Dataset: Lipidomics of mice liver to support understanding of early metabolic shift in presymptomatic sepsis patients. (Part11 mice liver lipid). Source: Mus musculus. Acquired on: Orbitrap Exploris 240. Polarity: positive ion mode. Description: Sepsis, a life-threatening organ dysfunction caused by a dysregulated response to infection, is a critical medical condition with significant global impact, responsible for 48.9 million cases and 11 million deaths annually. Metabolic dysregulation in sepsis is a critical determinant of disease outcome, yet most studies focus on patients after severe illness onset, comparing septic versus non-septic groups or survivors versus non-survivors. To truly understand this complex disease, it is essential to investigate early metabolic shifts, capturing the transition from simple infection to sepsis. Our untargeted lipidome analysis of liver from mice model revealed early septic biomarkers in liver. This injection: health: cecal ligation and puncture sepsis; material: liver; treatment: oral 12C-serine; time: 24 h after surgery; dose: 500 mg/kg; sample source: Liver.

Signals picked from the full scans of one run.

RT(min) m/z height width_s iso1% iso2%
15.53 994.787 2.6e5 4 67 -
15.53 1024.832 2.4e5 5 68 -
15.53 999.742 1.5e5 5 58 -
15.55 666.001 1.4e5 8 - -
15.56 909.767 3.2e5 7 - -
15.56 481.413 2.7e5 3 - -
15.56 732.546 2.0e5 4 - -
15.57 898.700 8.3e5 11 - -
15.57 915.264 7.9e5 4 144 -
15.57 949.804 6.9e5 12 - -
15.57 772.567 1.7e5 11 - -
15.58 778.693 1.8e5 6 52 -
15.58 919.263 1.7e5 3 - -
15.58 803.590 1.6e5 9 - -
15.59 934.880 1.6e5 9 63 -
15.60 960.801 1.2e6 6 70 -
15.60 947.786 1.0e6 7 - -
15.60 743.546 1.7e5 6 - -
15.60 396.332 1.6e5 130 - -
15.61 935.785 5.1e5 7 - -
15.61 1070.349 2.0e5 4 - -
15.61 764.573 1.8e5 25 - -
15.61 804.707 1.7e5 13 71 -
15.61 789.575 1.5e5 7 - -
15.61 765.060 1.5e5 10 - -
15.62 778.916 1.8e5 9 - -
15.62 521.829 1.6e5 5 - -
15.62 694.520 1.6e5 18 - -
15.62 1445.022 1.5e5 5 82 -
15.63 986.817 1.6e6 4 71 26
15.63 1069.350 1.4e5 4 - -
15.64 972.801 1.6e6 4 69 -
15.64 830.724 4.3e5 6 66 -
15.64 1202.335 2.2e5 4 113 -
15.64 1475.992 1.9e5 5 70 -
15.64 985.795 1.8e5 5 - -
15.66 1471.037 5.2e5 5 93 39
15.66 835.678 1.9e5 5 63 -
15.67 890.782 1.4e5 3 - -
15.68 216.923 2.1e5 34 - -
